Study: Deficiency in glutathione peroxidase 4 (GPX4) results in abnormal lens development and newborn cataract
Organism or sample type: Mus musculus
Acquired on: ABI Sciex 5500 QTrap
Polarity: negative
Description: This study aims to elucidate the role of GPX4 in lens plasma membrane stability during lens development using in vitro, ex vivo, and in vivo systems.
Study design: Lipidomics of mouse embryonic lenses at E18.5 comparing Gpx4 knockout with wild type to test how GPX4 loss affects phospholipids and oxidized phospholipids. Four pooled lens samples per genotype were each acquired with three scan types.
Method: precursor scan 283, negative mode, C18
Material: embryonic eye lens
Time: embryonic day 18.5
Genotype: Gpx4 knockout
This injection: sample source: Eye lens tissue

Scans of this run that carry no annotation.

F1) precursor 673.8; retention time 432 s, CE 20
673.9:100 674.1:90 356.9:86 470.0:84 673.4:80 508.1:45 328.9:43 565.9:41 394.2:37 317.0:35 348.0:33 384.0:33 500.2:33 458.2:31 489.9:31 593.9:31 382.0:29 481.0:29 393.0:27 344.0:24 354.9:24 425.9:24 501.2:24 613.9:24 266.2:22 449.9:22 653.9:22 329.9:20 435.3:20 510.2:20 513.9:20 553.9:20 310.0:16 364.0:16 406.0:16 543.0:16

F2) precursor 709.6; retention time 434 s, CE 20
303.2:100 303.7:5

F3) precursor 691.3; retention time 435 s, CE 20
691.3:100 670.9:46 447.0:39 317.1:33 650.9:33 486.9:32 463.0:30 590.9:30 303.2:28 427.0:28 433.0:27 526.9:26 550.9:26 467.0:24 375.1:23 459.0:23 570.9:23 367.1:23 507.0:21 485.2:20 630.9:20 438.9:20 407.0:19 546.9:19 343.0:17 445.0:17 488.9:17 545.0:17 586.9:16 422.9:15 214.2:15 490.9:15 645.2:15 455.0:14 371.0:13 450.9:13

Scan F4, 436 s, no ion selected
694.7:100 414.5:86 480.2:36 543.2:36 682.0:36 456.7:27 489.6:27 724.5:27 421.3:14 715.5:9

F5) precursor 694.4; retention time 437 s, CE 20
694.3:100 674.9:25 470.9:23 528.9:20 654.9:19 634.9:17 397.0:17 299.0:17 570.9:15 614.9:15 554.9:15 530.9:14 510.9:13 422.9:13 430.9:13 490.9:12 586.9:12 390.9:12 575.0:12 498.9:11 417.0:11 451.0:11 333.0:11 503.0:11 353.0:11 375.0:11 488.2:10 440.9:10 487.0:10 550.9:10 382.9:10 420.9:10 486.0:10 329.0:9 425.0:9 361.0:9

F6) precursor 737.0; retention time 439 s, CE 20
472.9:100 736.9:96 716.9:73 636.9:72 696.9:49 676.9:45 401.0:44 492.9:40 470.9:38 530.9:34 417.0:33 532.9:32 553.0:31 325.5:26 391.1:26 426.9:26 412.9:25 321.0:23 354.9:23 449.0:22 468.9:22 526.9:22 463.0:22 573.0:21 409.0:20 418.9:18 464.9:18 490.9:18 548.9:18 379.0:18 657.0:18 398.9:17 550.9:17 313.0:16 341.0:16 383.0:16

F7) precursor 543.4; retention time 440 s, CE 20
543.2:100 379.0:88 359.0:85 462.9:78 339.0:71 523.0:71 309.0:55 502.9:55 403.0:51 482.9:48 331.0:44 439.0:43 418.9:40 397.0:39 422.9:39 442.9:38 334.9:37 351.0:37 319.0:35 376.9:33 299.0:32 333.1:30 399.0:29 357.0:28 317.0:26 375.0:25 353.1:23 353.9:23 354.9:22 474.9:21 349.0:17 394.9:17 360.9:17 307.0:16 326.9:16 313.1:15

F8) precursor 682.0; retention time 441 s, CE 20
681.9:100 337.0:46 360.1:31 477.9:30 474.2:29 661.8:28 470.3:24 508.9:23 621.9:23 498.0:22 460.0:21 390.0:20 537.9:19 541.9:18 343.0:15 370.0:15 384.0:15 433.0:15 495.9:15 602.0:15 397.9:14 518.0:14 641.9:14 682.3:14 325.0:13 402.1:13 404.9:13 509.2:12 323.2:11 349.0:11 353.0:11 373.0:11 418.0:11 458.0:11 597.9:11 372.0:10

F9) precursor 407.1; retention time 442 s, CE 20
407.0:100 366.9:44 346.9:27 387.0:26 307.0:26 319.0:20 326.9:14 338.9:13 343.0:11 250.9:11 275.0:11 292.9:10 299.0:10 314.9:9 310.9:8 323.0:8 361.1:8 262.9:8 205.1:7 283.0:7 337.9:6 243.0:5 318.0:5 371.0:5 259.0:4 293.4:4 279.0:4 155.1:4 211.0:4 266.9:4 303.0:4 235.0:3 145.0:3 339.1:3 358.9:3 293.0:2

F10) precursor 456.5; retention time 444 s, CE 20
456.9:100 397.0:32 436.9:31 416.9:31 333.0:22 313.0:20 377.0:18 357.0:16 353.0:13 329.0:11 373.0:11 331.0:10 301.0:9 337.0:9 319.1:8 351.0:8 309.1:8 267.0:7 456.3:7 369.0:6 305.0:6 307.1:6 354.3:6 376.0:6 349.0:5 283.0:5 396.0:5 393.0:5 141.1:5 391.1:5 388.9:4 311.0:4 205.0:4 367.1:4 439.0:4 247.1:4

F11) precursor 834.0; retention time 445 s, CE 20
834.4:100 661.3:88 418.2:41 589.9:27 546.0:27 417.2:25 733.9:22 494.9:22 536.0:19 753.8:19 448.0:18 387.0:18 569.9:18 338.1:16 579.2:16 774.3:16 793.9:16 496.9:15 833.9:14 491.9:13 610.0:13 627.9:13 358.0:12 537.0:12 661.8:12 813.9:12 386.0:11 461.9:11 468.9:11 517.9:11 444.1:10 558.1:10 349.1:10 489.0:10 335.1:9 436.1:9

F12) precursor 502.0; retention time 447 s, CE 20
502.2:100 501.9:31 461.9:22 358.0:17 318.1:16 381.9:14 298.0:13 482.0:12 354.0:12 441.9:12 334.1:11 377.9:10 482.5:9 329.0:9 416.0:9 342.0:8 338.0:7 418.0:7 203.0:6 308.1:6 315.1:6 336.0:6 366.0:6 316.9:5 320.0:5 326.0:5 401.9:5 421.9:5 312.0:4 361.9:4 327.0:4 345.8:4 358.4:4 328.0:4 177.1:3 287.1:3

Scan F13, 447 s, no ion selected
724.3:100 669.4:79 448.0:75 409.1:50 513.4:43 711.6:43 575.0:32 541.8:29 466.0:14 641.0:14 478.3:11

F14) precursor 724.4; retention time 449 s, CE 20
283.3:100 724.4:94 520.9:84 584.9:80 554.9:54 643.9:53 361.0:48 460.9:48 478.9:44 501.0:44 421.0:42 703.8:38 411.0:37 581.9:37 284.3:36 463.0:36 356.9:35 366.9:35 514.8:33 542.9:33 684.9:33 386.9:32 298.4:31 426.9:31 580.9:31 305.0:30 315.0:30 724.2:30 684.0:28 337.0:27 358.0:27 404.0:27 436.8:27 704.9:27 455.9:26 481.1:26

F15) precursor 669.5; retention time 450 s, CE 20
669.2:100 417.0:45 350.9:41 456.9:36 629.8:36 311.2:31 421.0:30 444.9:30 332.0:28 446.0:28 565.9:28 256.2:27 338.1:27 392.0:24 461.1:24 623.5:24 508.9:23 382.0:22 465.0:22 429.4:20 463.0:20 377.0:19 505.2:19 303.2:16 323.2:16 352.0:16 431.1:16 436.9:16 563.0:16 610.1:16 305.1:15 356.0:15 341.1:14 363.0:14 397.9:14 406.9:14

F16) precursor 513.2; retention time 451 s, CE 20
513.0:100 432.9:48 349.0:37 369.0:37 472.9:32 329.0:26 492.9:24 413.0:22 309.0:21 389.0:21 452.9:20 325.0:18 393.0:18 305.0:16 341.0:14 345.0:14 408.9:14 321.0:14 385.0:13 327.0:13 429.0:11 301.1:11 347.0:11 386.9:10 381.0:9 373.0:9 319.0:9 351.0:9 365.0:9 298.9:8 317.1:8 425.0:8 407.0:7 303.0:6 307.1:6 370.9:6

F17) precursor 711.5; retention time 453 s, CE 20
691.9:100 711.2:80 466.9:68 507.0:68 574.1:68 344.9:59 550.0:55 438.9:52 507.9:52 376.9:50 457.0:48 458.9:48 627.0:48 652.0:48 372.0:45 566.8:45 334.1:41 470.0:41 460.9:39 420.9:36 551.8:36 527.5:34 527.9:34 546.9:34 319.1:32 374.9:32 587.9:32 610.9:32 479.1:30 487.9:30 591.9:30 691.0:30 694.0:30 333.0:27 338.0:27 341.0:27

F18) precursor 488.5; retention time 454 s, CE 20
488.9:100 468.9:49 448.9:37 428.9:37 408.9:35 389.0:32 369.0:29 488.2:27 317.0:25 345.0:23 365.0:23 341.0:22 301.1:20 305.0:17 323.0:15 359.0:15 325.0:15 385.0:15 401.0:14 361.0:13 418.2:12 327.1:11 343.0:11 404.9:11 329.0:10 315.0:9 349.1:9 353.0:9 241.1:8 303.0:8 381.0:8 313.0:7 299.0:7 306.9:7 320.9:7 239.1:7

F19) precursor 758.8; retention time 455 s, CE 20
758.9:100 574.9:39 698.9:39 678.9:36 738.9:30 305.0:28 433.0:27 511.0:25 491.0:24 530.9:24 514.9:23 573.0:22 410.9:21 534.9:21 348.9:20 399.0:20 450.9:19 538.9:19 598.8:19 371.1:18 402.9:18 658.9:18 317.0:18 532.9:18 552.9:18 495.0:16 528.9:16 632.9:16 414.9:16 423.0:16 548.8:16 380.9:15 497.1:15 377.0:15 498.8:14 578.8:14

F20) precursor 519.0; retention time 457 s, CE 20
504.2:100 462.2:11 519.2:9 359.1:6 355.0:5 419.0:5 501.2:4 518.9:4 315.0:4 334.9:3 473.3:3 499.0:3 395.1:2 439.0:2 505.0:2 373.1:2 504.7:2

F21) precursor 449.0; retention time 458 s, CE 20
448.9:100 428.9:44 305.0:37 388.9:30 369.0:28 408.9:22 345.0:19 329.0:17 364.9:16 325.0:15 303.0:14 309.0:14 319.2:13 341.0:13 348.9:13 321.0:13 430.9:12 335.0:11 361.0:10 343.0:10 403.0:10 385.0:10 285.0:8 412.8:7 301.0:7 317.0:7 257.0:7 315.0:7 293.0:7 313.1:7 323.0:7 199.1:6 363.0:5 307.0:5 301.2:5 336.9:4

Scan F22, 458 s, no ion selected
723.8:100 439.5:70 737.3:70 447.3:61 509.3:61 476.8:43 547.8:35 419.5:17 489.5:17 495.8:17 603.5:17

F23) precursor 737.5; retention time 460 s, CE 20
737.3:100 737.8:91 413.0:69 737.1:67 443.0:65 299.3:63 440.9:63 402.0:62 550.0:62 335.0:60 533.0:60 492.9:59 301.3:58 283.3:56 697.8:53 484.0:51 387.0:50 577.9:50 405.1:47 493.9:47 448.9:45 677.9:45 431.9:44 485.0:42 573.9:40 282.3:38 373.9:38 391.0:38 559.9:38 592.0:38 717.9:38 719.8:38 420.9:37 447.9:37 636.9:37 438.9:36

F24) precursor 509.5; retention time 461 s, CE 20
289.2:100 509.3:71 325.0:11 403.1:9 449.9:8 441.9:7 346.0:7 320.1:6 342.0:6 309.0:5 321.9:5 429.9:5 289.6:5 344.9:5 423.1:5 469.9:4 253.0:4 386.0:4 289.9:4 463.2:4 465.3:4 231.1:4 491.8:4 361.0:3 405.0:3 409.9:3 390.1:3 488.9:3 490.0:3 385.0:3 362.1:3 377.9:3 256.4:2 306.0:2

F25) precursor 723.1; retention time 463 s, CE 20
283.3:100 723.5:97 457.3:15 702.9:10 478.9:10 722.9:10 643.0:8 662.8:8 411.0:8 429.0:8 498.9:8 582.9:7 518.9:7 602.9:7 450.9:7 424.9:6 454.9:6 494.9:6 579.0:6 301.0:6 355.0:5 437.0:5 515.0:5 303.0:5 481.0:5 390.9:5 419.0:5 477.0:5 536.9:5 448.9:4 471.0:4 359.0:4 479.1:4 568.8:4 492.9:4 538.9:4

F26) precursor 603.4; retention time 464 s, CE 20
603.3:100 563.0:89 503.0:78 458.9:75 399.0:72 583.0:65 439.0:63 314.9:57 479.0:56 359.0:51 378.9:51 522.9:49 355.0:46 418.9:44 319.1:39 431.8:39 341.0:38 372.9:37 393.0:35 413.0:35 483.0:35 390.9:34 375.6:33 394.9:32 494.9:32 462.9:31 400.9:31 349.0:30 367.0:30 410.9:30 436.9:30 543.0:30 303.0:29 346.0:27 377.0:27 343.0:26

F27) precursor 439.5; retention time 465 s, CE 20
439.3:100 395.2:35 419.0:18 420.0:17 316.1:16 338.2:16 377.3:14 339.0:13 319.0:12 379.9:12 399.9:11 115.1:10 371.0:10 398.9:10 340.0:9 315.0:9 383.3:9 382.2:8 335.0:8 359.0:6 393.3:6 253.0:6 240.1:5 268.0:5 421.3:5 228.0:4 310.0:4 314.0:4 351.1:4 336.0:4 265.1:3 312.0:3 353.9:3 317.0:3 337.0:3 379.0:3

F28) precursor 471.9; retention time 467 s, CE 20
472.3:100 431.9:7 452.0:5 411.9:4 372.0:4 328.1:4 348.1:3 308.0:3 299.0:2 306.1:2 332.0:2 351.9:2 360.0:2 320.0:2 384.1:2 344.0:1 365.9:1 346.0:1 391.9:1 257.2:1 402.0:1 172.1:1 326.0:1 364.0:1 368.0:1 324.0:1 344.9:1 304.2:1 330.1:1 300.1:1 342.1:1 403.9:1 388.0:1 323.0:1 162.9:1 305.0:1

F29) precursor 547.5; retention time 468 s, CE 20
411.1:100 547.2:87 382.9:61 363.0:53 508.0:51 343.0:47 313.0:45 303.1:43 316.1:40 341.9:39 403.0:36 384.0:35 419.0:33 467.9:33 364.0:31 447.1:31 334.9:30 427.2:27 428.0:27 487.9:25 336.1:24 406.9:24 326.0:23 299.1:22 315.0:22 385.9:22 460.0:22 382.0:21 441.0:21 360.9:20 403.9:20 507.0:20 321.1:19 381.0:19 529.0:19 343.9:18

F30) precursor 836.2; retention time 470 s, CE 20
836.4:100 663.3:86 419.2:58 526.0:58 581.9:54 437.3:48 462.1:48 715.9:46 575.9:42 366.9:40 318.1:36 421.1:36 379.0:34 611.9:34 493.9:32 716.8:32 412.9:30 394.0:28 514.8:28 836.0:28 307.1:24 569.8:24 589.9:24 614.0:24 662.4:24 694.0:24 772.0:24 472.0:22 499.9:22 355.0:20 428.1:20 653.8:20 735.9:20 508.3:18 520.1:18 592.0:18

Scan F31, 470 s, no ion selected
724.1:100 490.0:14 737.2:9 615.8:6 406.0:5 624.0:3 455.8:3 461.4:3 547.0:3

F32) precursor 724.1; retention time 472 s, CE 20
283.3:100 724.5:85 284.2:27 450.0:4 591.9:4 663.8:4 457.2:3 319.1:3 440.2:3 495.9:3 555.0:3 420.0:2 455.9:2 458.2:2 578.8:2

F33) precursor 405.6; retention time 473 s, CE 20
405.9:100 405.3:86 318.0:42 385.9:36 341.3:29 306.1:28 360.1:21 387.2:21 322.0:20 387.5:20 359.3:19 325.9:18 358.1:14 317.0:14 283.2:13 284.1:13 298.0:13 302.0:12 172.1:11 388.3:10 262.0:7 282.1:7 365.9:6 114.0:6 191.2:6 346.0:6 214.6:5 276.0:5 129.1:4 315.0:4 366.1:4 277.1:3 361.2:3 186.2:3 285.9:3 209.1:2

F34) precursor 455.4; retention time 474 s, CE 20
455.2:100 172.1:93 307.0:77 173.1:49 434.9:43 331.0:40 346.9:39 315.0:36 395.0:35 409.3:35 311.0:31 328.9:30 291.0:27 415.0:23 331.9:22 376.0:22 350.9:21 335.0:20 395.9:19 455.7:18 435.9:17 155.0:16 336.0:16 300.9:15 375.0:14 411.2:13 157.2:13 416.0:13 271.0:12 299.0:12 305.1:11 327.9:11 353.3:11 438.0:11 353.0:11 394.2:11

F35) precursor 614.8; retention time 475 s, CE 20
614.9:100 411.0:89 255.3:85 594.9:65 256.3:57 431.0:52 554.9:50 451.0:49 470.9:43 574.9:42 391.0:33 365.0:33 534.9:31 490.9:30 514.9:28 379.0:27 412.9:26 371.0:25 347.0:24 335.0:21 422.9:21 406.9:20 331.1:20 343.0:20 404.9:19 357.0:19 401.0:19 528.9:19 387.1:19 255.7:18 474.9:18 339.0:18 345.0:18 305.0:17 446.9:17 381.0:17

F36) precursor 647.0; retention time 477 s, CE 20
474.2:100 473.2:54 646.9:28 463.0:21 443.0:17 546.9:15 487.0:15 606.9:15 626.9:14 422.9:13 459.0:13 566.8:12 363.0:12 482.9:11 526.9:10 412.9:9 587.0:9 356.9:9 359.1:9 383.0:9 349.0:9 402.9:9 373.0:8 397.0:8 447.1:8 582.9:8 480.9:7 352.0:7 379.0:7 647.4:7 311.0:7 500.9:7 560.9:6 319.0:6 375.0:6 629.0:6

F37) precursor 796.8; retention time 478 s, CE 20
796.9:100 608.9:57 573.0:46 676.9:39 502.9:37 632.9:37 612.9:35 481.0:33 513.0:33 584.9:32 544.9:31 588.9:30 564.9:29 315.1:27 367.0:27 532.9:26 493.0:23 552.9:22 717.0:22 737.0:22 509.1:21 526.9:20 592.9:20 628.9:20 464.0:20 487.0:18 505.9:18 656.9:18 466.9:18 777.0:17 442.9:16 529.0:16 473.0:16 567.1:16 436.9:15 464.9:15

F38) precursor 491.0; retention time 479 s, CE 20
491.0:100 361.2:54 429.2:41 430.9:38 470.9:36 366.9:36 491.3:26 450.9:22 391.0:19 410.9:19 346.9:18 327.0:17 344.9:16 343.0:14 386.9:14 307.0:13 383.0:13 371.0:12 360.1:12 406.9:12 325.0:11 427.1:10 303.0:9 337.1:9 323.0:9 351.0:8 365.1:7 283.1:7 369.0:7 473.1:6 445.2:6 317.1:6 376.9:6 329.0:5 319.0:5 341.0:5

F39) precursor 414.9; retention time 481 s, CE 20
414.9:100 394.9:38 374.9:31 355.0:29 335.0:26 311.0:22 307.0:15 251.0:11 271.0:10 329.0:10 313.0:10 315.0:9 309.0:8 326.9:7 232.9:6 289.1:6 291.0:6 331.0:6 245.0:5 129.1:5 279.2:4 283.0:4 273.1:4 299.1:4 349.0:4 351.0:3 227.0:3 240.9:3 303.0:3 305.0:3 396.8:3 231.0:2 259.0:2 369.0:2 205.0:2 346.9:2

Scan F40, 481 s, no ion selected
724.0:100 441.2:18 737.6:17 428.9:9 783.1:5 496.8:4 538.6:3
